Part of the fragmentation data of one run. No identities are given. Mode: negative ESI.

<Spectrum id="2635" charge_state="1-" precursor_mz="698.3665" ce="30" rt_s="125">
<moz>115.040 301.219 278.299 312.034 132.895 78.014</moz>
<y>1.00 0.44 0.25 0.24 0.23 0.21</y>
</Spectrum>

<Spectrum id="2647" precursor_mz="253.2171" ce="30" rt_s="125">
<moz>253.216 209.155</moz>
<y>1.00 0.49</y>
</Spectrum>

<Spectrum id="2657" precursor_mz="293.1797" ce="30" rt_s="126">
<moz>293.178 96.960 68.011 193.160 59.014 89.003</moz>
<y>1.00 0.05 0.04 0.04 0.03 0.03</y>
</Spectrum>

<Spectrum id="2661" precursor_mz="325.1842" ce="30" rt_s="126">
<moz>325.185 281.215 281.251 160.013</moz>
<y>1.00 0.11 0.09 0.09</y>
</Spectrum>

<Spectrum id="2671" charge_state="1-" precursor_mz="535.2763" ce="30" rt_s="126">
<moz>242.648 83.220 99.019 216.720 85.490 67.061 99.046</moz>
<y>1.00 0.84 0.83 0.77 0.76 0.75 0.70</y>
</Spectrum>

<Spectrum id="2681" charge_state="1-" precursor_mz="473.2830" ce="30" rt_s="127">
<moz>473.283 59.014 277.218 78.919 173.981 64.927</moz>
<y>1.00 0.16 0.12 0.05 0.03 0.03</y>
</Spectrum>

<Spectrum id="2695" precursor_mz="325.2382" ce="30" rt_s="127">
<moz>325.238 157.244</moz>
<y>1.00 0.29</y>
</Spectrum>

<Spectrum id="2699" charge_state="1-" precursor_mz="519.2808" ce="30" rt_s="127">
<moz>59.014 300.876 256.299 451.774 154.994</moz>
<y>1.00 0.65 0.49 0.43 0.40</y>
</Spectrum>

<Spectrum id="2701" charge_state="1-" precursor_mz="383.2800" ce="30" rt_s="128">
<moz>383.278 104.472 367.048 297.514 290.066 85.319</moz>
<y>1.00 0.45 0.44 0.42 0.42 0.41</y>
</Spectrum>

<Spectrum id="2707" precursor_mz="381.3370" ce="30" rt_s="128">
<moz>381.340 217.003 58.857 90.245 155.659 175.910 83.584 95.690 69.171</moz>
<y>1.00 0.45 0.22 0.21 0.19 0.18 0.18 0.17 0.17</y>
</Spectrum>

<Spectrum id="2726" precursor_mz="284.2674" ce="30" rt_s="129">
<moz>284.268 59.014 281.811 77.099 87.009</moz>
<y>1.00 0.19 0.10 0.09 0.08</y>
</Spectrum>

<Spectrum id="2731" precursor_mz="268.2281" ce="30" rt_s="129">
<moz>185.160 96.641 220.740 169.810 71.443 165.730</moz>
<y>1.00 0.90 0.89 0.85 0.84 0.80</y>
</Spectrum>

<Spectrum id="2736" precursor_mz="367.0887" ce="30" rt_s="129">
<moz>367.090 351.056 198.809 52.946 93.865</moz>
<y>1.00 0.13 0.11 0.11 0.11</y>
</Spectrum>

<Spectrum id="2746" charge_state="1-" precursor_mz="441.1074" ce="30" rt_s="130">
<moz>425.077 357.012 59.014 225.009 441.105 293.071 170.034 202.902</moz>
<y>1.00 0.16 0.13 0.12 0.11 0.09 0.04 0.03</y>
</Spectrum>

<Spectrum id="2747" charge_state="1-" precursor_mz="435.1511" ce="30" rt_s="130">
<moz>435.151 419.120 59.014 359.011 57.035 58.025 91.074 131.096</moz>
<y>1.00 0.07 0.06 0.04 0.04 0.03 0.03 0.03</y>
</Spectrum>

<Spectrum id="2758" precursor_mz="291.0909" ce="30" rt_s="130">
<moz>291.091 59.014 215.834 255.246</moz>
<y>1.00 0.24 0.11 0.11</y>
</Spectrum>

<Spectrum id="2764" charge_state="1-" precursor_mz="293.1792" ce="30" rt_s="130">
<moz>262.051 115.472 63.393 105.123 50.589 61.019</moz>
<y>1.00 0.99 0.98 0.96 0.95 0.94</y>
</Spectrum>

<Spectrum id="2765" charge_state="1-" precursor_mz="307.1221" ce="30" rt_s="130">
<moz>292.092 224.029 223.029 293.090 291.091 265.816 76.908 197.176</moz>
<y>1.00 0.29 0.11 0.08 0.07 0.04 0.03 0.03</y>
</Spectrum>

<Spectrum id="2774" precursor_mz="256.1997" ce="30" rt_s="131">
<moz>256.201 221.254</moz>
<y>1.00 0.45</y>
</Spectrum>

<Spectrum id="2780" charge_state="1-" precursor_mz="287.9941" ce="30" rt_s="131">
<moz>59.014 203.974 227.973 124.080</moz>
<y>1.00 0.13 0.10 0.06</y>
</Spectrum>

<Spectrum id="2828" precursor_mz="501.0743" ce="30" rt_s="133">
<moz>303.233 304.236 59.014 501.074 284.975 353.037 214.050 61.988 101.000 91.874 259.242</moz>
<y>1.00 0.40 0.23 0.21 0.15 0.09 0.05 0.05 0.05 0.05 0.04</y>
</Spectrum>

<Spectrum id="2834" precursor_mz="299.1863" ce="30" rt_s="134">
<moz>217.004 299.189 59.014 87.009 174.990</moz>
<y>1.00 0.66 0.50 0.49 0.29</y>
</Spectrum>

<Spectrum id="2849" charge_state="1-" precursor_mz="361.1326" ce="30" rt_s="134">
<moz>361.132 59.014 99.045 246.818 123.068</moz>
<y>1.00 0.30 0.09 0.08 0.06</y>
</Spectrum>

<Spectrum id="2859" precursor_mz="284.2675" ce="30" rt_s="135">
<moz>284.268 59.014 119.953</moz>
<y>1.00 0.13 0.10</y>
</Spectrum>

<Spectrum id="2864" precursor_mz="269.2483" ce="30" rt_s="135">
<moz>269.213 269.249 269.178 269.143</moz>
<y>1.00 0.46 0.12 0.07</y>
</Spectrum>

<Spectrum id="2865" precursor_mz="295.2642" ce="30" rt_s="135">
<moz>295.266 52.399 99.475 65.312 63.386</moz>
<y>1.00 0.13 0.12 0.11 0.11</y>
</Spectrum>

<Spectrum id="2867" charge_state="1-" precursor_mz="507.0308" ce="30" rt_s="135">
<moz>284.975 61.989 98.628</moz>
<y>1.00 0.13 0.07</y>
</Spectrum>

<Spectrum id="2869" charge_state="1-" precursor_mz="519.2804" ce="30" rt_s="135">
<moz>59.014 385.833 381.988 87.009 99.045 169.981</moz>
<y>1.00 0.56 0.53 0.49 0.47 0.47</y>
</Spectrum>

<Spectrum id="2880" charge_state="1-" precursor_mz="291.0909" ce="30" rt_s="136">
<moz>291.091 59.014 162.832 277.118 69.928 108.944</moz>
<y>1.00 0.15 0.08 0.08 0.08 0.08</y>
</Spectrum>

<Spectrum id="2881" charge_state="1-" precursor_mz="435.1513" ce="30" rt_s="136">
<moz>435.151 419.120 59.014 351.060 121.030 61.988 110.958 123.071 404.381</moz>
<y>1.00 0.07 0.05 0.03 0.03 0.02 0.02 0.02 0.02</y>
</Spectrum>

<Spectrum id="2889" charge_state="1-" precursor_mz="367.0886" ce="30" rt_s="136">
<moz>367.089 351.056 214.945</moz>
<y>1.00 0.15 0.07</y>
</Spectrum>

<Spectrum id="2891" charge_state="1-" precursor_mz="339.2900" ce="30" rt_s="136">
<moz>339.292 59.014</moz>
<y>1.00 0.09</y>
</Spectrum>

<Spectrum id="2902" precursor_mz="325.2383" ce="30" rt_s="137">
<moz>325.236 59.014 88.030 71.040</moz>
<y>1.00 0.63 0.51 0.46</y>
</Spectrum>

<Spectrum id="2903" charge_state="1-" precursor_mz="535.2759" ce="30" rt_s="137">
<moz>56.917 61.988 64.909 170.936 59.014</moz>
<y>1.00 0.97 0.90 0.89 0.88</y>
</Spectrum>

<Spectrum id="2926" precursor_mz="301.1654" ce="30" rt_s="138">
<moz>59.014 301.164 113.061 156.148 218.147 148.859</moz>
<y>1.00 0.80 0.44 0.30 0.29 0.26</y>
</Spectrum>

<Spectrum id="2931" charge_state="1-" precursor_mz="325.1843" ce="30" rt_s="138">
<moz>69.930 296.231 89.990</moz>
<y>1.00 0.99 0.97</y>
</Spectrum>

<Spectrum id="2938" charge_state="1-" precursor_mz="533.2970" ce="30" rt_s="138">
<moz>59.014 167.129 106.092 104.137</moz>
<y>1.00 0.87 0.81 0.76</y>
</Spectrum>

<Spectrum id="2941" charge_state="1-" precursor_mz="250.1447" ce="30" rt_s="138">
<moz>250.144 146.590 63.408 57.488</moz>
<y>1.00 0.13 0.11 0.10</y>
</Spectrum>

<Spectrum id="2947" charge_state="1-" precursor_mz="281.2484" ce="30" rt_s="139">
<moz>281.249 138.461</moz>
<y>1.00 0.01</y>
</Spectrum>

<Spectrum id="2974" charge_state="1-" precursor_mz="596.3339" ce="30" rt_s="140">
<moz>596.334 375.182 276.159 91.094 355.051</moz>
<y>1.00 0.64 0.37 0.28 0.28</y>
</Spectrum>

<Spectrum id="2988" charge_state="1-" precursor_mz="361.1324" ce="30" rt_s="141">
<moz>361.133 59.014 113.061 73.029 135.171</moz>
<y>1.00 0.17 0.05 0.05 0.05</y>
</Spectrum>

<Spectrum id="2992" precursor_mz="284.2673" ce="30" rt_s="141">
<moz>284.268 246.686</moz>
<y>1.00 0.10</y>
</Spectrum>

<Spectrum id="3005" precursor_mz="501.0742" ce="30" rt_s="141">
<moz>303.233 304.236 501.075 59.014 284.974 353.038 196.039 303.275 214.048 188.852 486.108 164.175</moz>
<y>1.00 0.44 0.27 0.21 0.17 0.16 0.12 0.08 0.06 0.05 0.05 0.05</y>
</Spectrum>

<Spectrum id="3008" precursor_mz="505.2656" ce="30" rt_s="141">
<moz>427.054 280.238 87.009 377.794 223.947 89.879</moz>
<y>1.00 0.78 0.70 0.68 0.58 0.56</y>
</Spectrum>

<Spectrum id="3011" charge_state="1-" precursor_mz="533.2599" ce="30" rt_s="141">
<moz>59.014 126.680 86.224 73.146 132.915</moz>
<y>1.00 0.92 0.73 0.67 0.66</y>
</Spectrum>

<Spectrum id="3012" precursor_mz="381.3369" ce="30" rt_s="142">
<moz>381.343 217.004 363.134 61.989 302.751 82.884 106.914</moz>
<y>1.00 0.60 0.23 0.23 0.19 0.17 0.17</y>
</Spectrum>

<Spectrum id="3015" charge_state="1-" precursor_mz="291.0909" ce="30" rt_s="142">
<moz>291.092 59.014 63.802 66.060 238.376 210.715</moz>
<y>1.00 0.17 0.09 0.09 0.09 0.08</y>
</Spectrum>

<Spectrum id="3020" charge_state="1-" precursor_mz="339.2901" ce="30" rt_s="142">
<moz>339.292 105.864</moz>
<y>1.00 0.07</y>
</Spectrum>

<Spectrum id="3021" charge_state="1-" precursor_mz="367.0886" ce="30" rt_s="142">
<moz>367.089 351.058 59.014 292.246 78.063 103.134 150.143</moz>
<y>1.00 0.19 0.12 0.07 0.05 0.05 0.05</y>
</Spectrum>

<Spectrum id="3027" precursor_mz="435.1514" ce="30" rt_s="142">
<moz>59.014 435.148 207.972 168.113 57.074</moz>
<y>1.00 0.92 0.56 0.51 0.47</y>
</Spectrum>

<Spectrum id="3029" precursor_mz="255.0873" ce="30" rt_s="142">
<moz>84.886</moz>
<y>1.00</y>
</Spectrum>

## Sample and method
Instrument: Thermo Orbitrap ID-X Tribrid
Run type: pooled QC
Method: negative mode lipidomics, C18
Run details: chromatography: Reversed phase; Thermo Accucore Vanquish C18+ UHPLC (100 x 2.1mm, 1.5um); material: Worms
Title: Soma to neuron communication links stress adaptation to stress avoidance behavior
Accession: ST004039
